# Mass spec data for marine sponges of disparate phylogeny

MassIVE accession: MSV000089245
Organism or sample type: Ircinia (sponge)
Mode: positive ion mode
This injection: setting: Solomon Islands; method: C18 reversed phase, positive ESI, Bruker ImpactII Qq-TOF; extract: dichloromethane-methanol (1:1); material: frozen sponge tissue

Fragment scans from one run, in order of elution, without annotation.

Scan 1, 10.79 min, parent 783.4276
{"data": [[327.193, 83], [329.211, 55], [359.219, 45], [367.188, 41], [371.183, 999], [372.187, 247], [375.217, 41], [381.205, 95], [403.209, 534], [404.213, 131], [427.207, 48], [429.225, 50], [783.430, 102]]}

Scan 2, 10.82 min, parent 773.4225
{"data": [[176.008, 47], [177.016, 44], [329.211, 91], [349.201, 69], [367.188, 999], [368.191, 211], [381.204, 54], [397.199, 198], [398.202, 60], [413.193, 61], [427.209, 157], [428.239, 57], [429.225, 623], [430.228, 157], [443.204, 92], [445.219, 123], [773.427, 80]]}

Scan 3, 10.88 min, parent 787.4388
{"data": [[190.023, 83], [191.031, 52], [367.187, 55], [371.183, 62], [381.203, 999], [382.207, 220], [427.210, 56], [428.240, 44], [429.225, 343], [430.228, 77], [787.441, 52]]}

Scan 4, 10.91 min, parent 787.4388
{"data": [[190.023, 83], [191.030, 56], [367.187, 42], [381.203, 999], [382.206, 222], [427.209, 58], [429.224, 306], [430.228, 69], [787.439, 54]]}

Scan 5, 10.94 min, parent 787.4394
{"data": [[190.023, 86], [191.030, 57], [381.203, 999], [382.207, 222], [427.208, 95], [429.224, 279], [430.229, 60]]}

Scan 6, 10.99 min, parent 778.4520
{"data": [[139.038, 139], [177.054, 41], [179.070, 237], [205.085, 86], [329.210, 999], [330.214, 232]]}

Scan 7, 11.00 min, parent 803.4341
{"data": [[190.023, 67], [191.030, 51], [381.203, 999], [382.206, 247], [427.209, 86], [445.219, 316], [446.222, 71], [472.230, 139], [803.434, 54]]}

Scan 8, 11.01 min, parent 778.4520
{"data": [[139.039, 141], [179.070, 221], [205.086, 87], [329.211, 999], [330.214, 223], [357.204, 48]]}

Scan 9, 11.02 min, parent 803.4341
{"data": [[190.023, 66], [191.030, 46], [381.203, 999], [382.207, 232], [427.209, 77], [445.219, 288], [446.223, 60], [472.231, 175], [473.235, 49], [803.434, 55]]}

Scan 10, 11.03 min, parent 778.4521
{"data": [[139.039, 170], [179.070, 274], [205.086, 101], [329.211, 999], [330.215, 222], [357.204, 79]]}

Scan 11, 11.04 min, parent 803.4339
{"data": [[190.023, 61], [191.031, 52], [381.204, 999], [382.207, 231], [427.209, 83], [445.220, 292], [446.223, 63], [472.231, 195], [473.234, 48], [803.436, 52]]}

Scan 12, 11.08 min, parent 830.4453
{"data": [[329.211, 123], [381.200, 45], [427.209, 76], [472.231, 999], [473.234, 246], [474.237, 43], [830.446, 70]]}

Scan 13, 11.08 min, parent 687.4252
{"data": [[137.132, 60], [139.039, 169], [167.034, 73], [169.049, 121], [177.054, 42], [179.070, 229], [191.179, 74], [205.086, 93], [327.195, 69], [329.211, 999], [330.215, 204], [357.204, 66], [359.222, 529], [360.226, 133]]}

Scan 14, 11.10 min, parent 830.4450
{"data": [[329.211, 116], [381.201, 46], [427.208, 74], [472.231, 999], [473.234, 253], [474.236, 45], [830.446, 72]]}

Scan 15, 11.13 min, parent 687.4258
{"data": [[137.132, 50], [139.039, 176], [167.034, 64], [169.049, 136], [177.054, 42], [179.070, 234], [191.179, 69], [205.086, 112], [327.196, 78], [329.211, 999], [330.214, 221], [357.204, 117], [359.222, 550], [360.225, 135]]}

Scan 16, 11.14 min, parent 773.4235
{"data": [[139.038, 119], [179.070, 188], [205.085, 90], [329.211, 777], [330.214, 134], [351.193, 77], [357.203, 164], [367.188, 161], [381.204, 174], [382.206, 78], [411.177, 65], [413.193, 144], [427.209, 222], [428.214, 63], [441.224, 44], [445.220, 999], [446.223, 275], [447.227, 42]]}

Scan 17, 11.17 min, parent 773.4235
{"data": [[139.039, 110], [179.070, 178], [205.086, 66], [329.211, 736], [330.214, 143], [351.193, 79], [357.203, 191], [367.188, 142], [381.203, 291], [382.207, 143], [411.178, 146], [412.181, 75], [413.192, 129], [427.209, 247], [428.213, 66], [441.225, 59], [445.219, 999], [446.223, 235], [447.227, 44]]}

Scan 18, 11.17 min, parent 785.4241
{"data": [[190.023, 97], [191.031, 63], [329.211, 73], [359.220, 40], [367.188, 72], [381.203, 999], [382.207, 230], [427.209, 215], [428.215, 50], [429.224, 72], [785.423, 95]]}

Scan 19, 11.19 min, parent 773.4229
{"data": [[139.038, 91], [179.070, 163], [190.023, 56], [205.086, 66], [329.211, 714], [330.214, 159], [351.192, 87], [357.203, 209], [367.188, 120], [381.203, 329], [382.207, 182], [383.213, 41], [411.178, 236], [412.181, 114], [413.192, 135], [427.209, 238], [428.213, 57], [441.224, 51], [445.220, 999], [446.223, 241], [447.228, 48]]}

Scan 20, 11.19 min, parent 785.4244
{"data": [[190.023, 86], [191.031, 62], [329.210, 89], [359.219, 47], [367.188, 50], [381.203, 999], [382.207, 195], [427.209, 231], [428.213, 47], [429.224, 64], [472.231, 42], [785.424, 96]]}

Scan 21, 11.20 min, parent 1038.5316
{"data": [[329.211, 144], [708.331, 58], [709.336, 43], [710.327, 999], [711.331, 648], [712.335, 196], [713.335, 316], [714.337, 88], [1038.532, 109]]}

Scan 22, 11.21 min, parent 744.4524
{"data": [[190.024, 73], [191.030, 47], [329.211, 78], [357.205, 82], [381.204, 430], [382.207, 287], [383.219, 999], [384.223, 230], [401.230, 89]]}

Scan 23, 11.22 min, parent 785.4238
{"data": [[190.024, 94], [191.030, 65], [329.211, 80], [367.189, 61], [381.204, 999], [382.206, 228], [427.209, 226], [428.213, 43], [429.225, 57], [472.230, 46], [785.424, 101]]}

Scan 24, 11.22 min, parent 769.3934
{"data": [[179.070, 41], [190.024, 90], [191.030, 58], [329.211, 114], [357.204, 111], [358.206, 53], [367.188, 82], [381.204, 999], [382.207, 223], [411.178, 645], [412.181, 128], [427.209, 42], [445.220, 177], [446.221, 44], [769.393, 127]]}

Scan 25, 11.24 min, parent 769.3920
{"data": [[179.069, 41], [190.023, 118], [191.031, 70], [329.211, 115], [357.203, 117], [367.188, 98], [381.204, 999], [382.207, 222], [411.178, 643], [412.181, 129], [427.210, 55], [445.220, 185], [446.224, 49], [769.394, 103]]}

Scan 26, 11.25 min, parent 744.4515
{"data": [[190.023, 103], [191.029, 62], [329.211, 105], [357.203, 132], [381.203, 509], [382.207, 378], [383.218, 999], [384.221, 236], [401.230, 73], [411.177, 78], [741.425, 45]]}

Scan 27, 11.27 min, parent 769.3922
{"data": [[190.023, 88], [191.031, 69], [329.211, 134], [357.204, 99], [367.188, 96], [381.204, 999], [382.207, 213], [411.178, 583], [412.183, 124], [413.189, 48], [427.209, 55], [445.220, 168], [769.393, 109]]}

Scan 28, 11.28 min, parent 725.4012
{"data": [[179.071, 61], [190.023, 127], [191.031, 78], [329.211, 161], [330.214, 41], [357.204, 75], [367.188, 690], [368.191, 158], [381.204, 999], [382.207, 218], [383.214, 43], [389.229, 75], [725.404, 216]]}

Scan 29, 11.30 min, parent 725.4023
{"data": [[176.008, 50], [179.070, 42], [190.023, 140], [191.031, 75], [329.211, 148], [357.204, 107], [367.188, 708], [368.191, 154], [381.204, 999], [382.207, 233], [389.229, 112], [725.404, 249]]}

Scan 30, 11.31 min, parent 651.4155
{"data": [[139.040, 17], [179.069, 23], [317.210, 17], [329.212, 98], [330.215, 20], [651.416, 999]]}

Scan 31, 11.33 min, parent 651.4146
{"data": [[179.070, 15], [329.211, 60], [651.416, 999]]}

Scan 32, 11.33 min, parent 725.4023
{"data": [[190.023, 106], [191.030, 72], [329.211, 91], [357.204, 163], [367.188, 693], [368.191, 159], [381.203, 999], [382.206, 211], [389.229, 183], [390.233, 48], [725.403, 239]]}

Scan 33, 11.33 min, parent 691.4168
{"data": [[139.039, 99], [169.050, 40], [179.070, 138], [205.085, 69], [329.211, 509], [330.213, 188], [357.203, 999], [358.207, 195], [359.219, 113], [360.226, 93], [367.188, 44], [381.203, 40]]}

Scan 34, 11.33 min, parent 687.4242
{"data": [[137.132, 64], [139.038, 179], [167.033, 61], [169.050, 125], [179.070, 255], [191.179, 84], [205.086, 109], [327.196, 73], [329.211, 999], [330.215, 224], [335.221, 109], [357.203, 910], [358.207, 191], [359.221, 542], [360.225, 119]]}

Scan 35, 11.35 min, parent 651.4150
{"data": [[179.071, 10], [329.211, 44], [651.415, 999]]}

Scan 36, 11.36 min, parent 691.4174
{"data": [[137.132, 42], [139.038, 164], [169.049, 56], [179.069, 245], [180.073, 42], [191.179, 42], [205.085, 96], [329.211, 859], [330.213, 295], [357.203, 999], [358.207, 193], [359.219, 124], [360.224, 105], [367.189, 75], [381.204, 49]]}

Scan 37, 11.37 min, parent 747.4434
{"data": [[139.039, 53], [179.071, 106], [190.023, 92], [191.030, 49], [205.086, 46], [329.211, 380], [330.214, 81], [345.208, 40], [357.204, 391], [358.205, 73], [359.219, 86], [381.203, 776], [382.207, 148], [383.214, 71], [389.230, 999], [390.233, 239], [411.178, 114], [416.240, 58], [417.226, 92], [744.447, 45], [747.445, 167]]}

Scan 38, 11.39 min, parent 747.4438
{"data": [[139.038, 45], [179.069, 97], [190.023, 75], [191.032, 46], [329.211, 346], [330.214, 85], [341.210, 48], [357.203, 364], [358.206, 43], [359.220, 70], [381.203, 707], [382.206, 163], [383.216, 51], [389.229, 999], [390.233, 213], [411.178, 66], [416.241, 79], [417.225, 136], [747.443, 158]]}

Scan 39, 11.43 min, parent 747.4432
{"data": [[139.039, 60], [179.070, 92], [190.023, 82], [191.031, 44], [205.085, 42], [329.211, 369], [330.214, 81], [335.223, 46], [341.208, 98], [357.204, 392], [358.206, 89], [359.221, 61], [367.188, 46], [381.203, 673], [382.208, 172], [383.215, 58], [389.230, 999], [390.234, 231], [411.178, 104], [416.241, 88], [417.226, 142], [418.227, 43], [744.451, 48], [747.444, 148]]}

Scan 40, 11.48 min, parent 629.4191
{"data": [[137.132, 44], [139.038, 159], [177.054, 43], [177.163, 49], [179.070, 255], [205.086, 121], [301.216, 999], [302.219, 219], [329.211, 964], [330.214, 220]]}
